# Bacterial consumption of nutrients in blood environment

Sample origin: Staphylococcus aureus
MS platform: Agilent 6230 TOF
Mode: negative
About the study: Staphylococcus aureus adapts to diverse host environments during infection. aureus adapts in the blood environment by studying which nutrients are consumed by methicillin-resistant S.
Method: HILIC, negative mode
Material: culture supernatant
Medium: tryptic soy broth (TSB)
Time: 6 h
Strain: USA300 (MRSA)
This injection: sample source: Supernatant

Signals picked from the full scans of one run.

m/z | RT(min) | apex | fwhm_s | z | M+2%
447.176 | 1.60 | 1.9e4 | 5 | - | -
137.970 | 1.60 | 1.8e4 | 11 | - | -
553.289 | 1.60 | 1.7e4 | 8 | - | -
482.152 | 1.60 | 1.3e4 | 8 | - | -
403.066 | 1.60 | 1.2e4 | 4 | - | -
651.260 | 1.60 | 1.0e4 | 7 | - | -
420.072 | 1.61 | 2.9e4 | 6 | - | -
542.164 | 1.61 | 2.8e4 | 6 | - | -
353.057 | 1.61 | 2.3e4 | 4 | - | -
455.032 | 1.61 | 2.2e4 | 4 | - | -
384.102 | 1.61 | 1.6e4 | 4 | - | -
613.157 | 1.61 | 1.6e4 | 4 | - | -
312.158 | 1.61 | 1.3e4 | 7 | - | -
565.182 | 1.61 | 1.2e4 | 8 | - | -
496.164 | 1.61 | 1.2e4 | 4 | - | -
273.007 | 1.61 | 1.1e4 | 5 | - | -
198.026 | 1.61 | 1.0e4 | 9 | - | -
669.204 | 1.61 | 9.1e3 | 7 | - | -
271.008 | 1.61 | 9.0e3 | 7 | - | -
428.099 | 1.63 | 4.1e4 | 7 | - | -
336.991 | 1.63 | 2.8e4 | 7 | - | -
551.152 | 1.63 | 2.7e4 | 4 | - | -
486.106 | 1.63 | 2.7e4 | 5 | - | -
449.137 | 1.63 | 2.6e4 | 5 | - | -
446.095 | 1.63 | 2.2e4 | 5 | - | -
288.979 | 1.63 | 1.8e4 | 13 | - | -
387.063 | 1.63 | 1.6e4 | 8 | - | -
423.146 | 1.63 | 1.5e4 | 6 | - | -
130.956 | 1.63 | 1.4e4 | 13 | - | -
140.931 | 1.63 | 1.2e4 | 16 | - | -
449.055 | 1.63 | 1.1e4 | 4 | - | -
412.881 | 1.65 | 5.1e4 | 6 | - | -
178.840 | 1.65 | 4.4e4 | 7 | - | -
571.134 | 1.65 | 3.8e4 | 8 | - | -
347.032 | 1.65 | 3.3e4 | 6 | - | -
208.952 | 1.65 | 3.1e4 | 6 | - | -
470.092 | 1.65 | 2.8e4 | 5 | - | -
302.031 | 1.65 | 2.5e4 | 6 | - | -
233.946 | 1.65 | 2.4e4 | 6 | - | -
137.891 | 1.65 | 2.4e4 | 17 | - | -
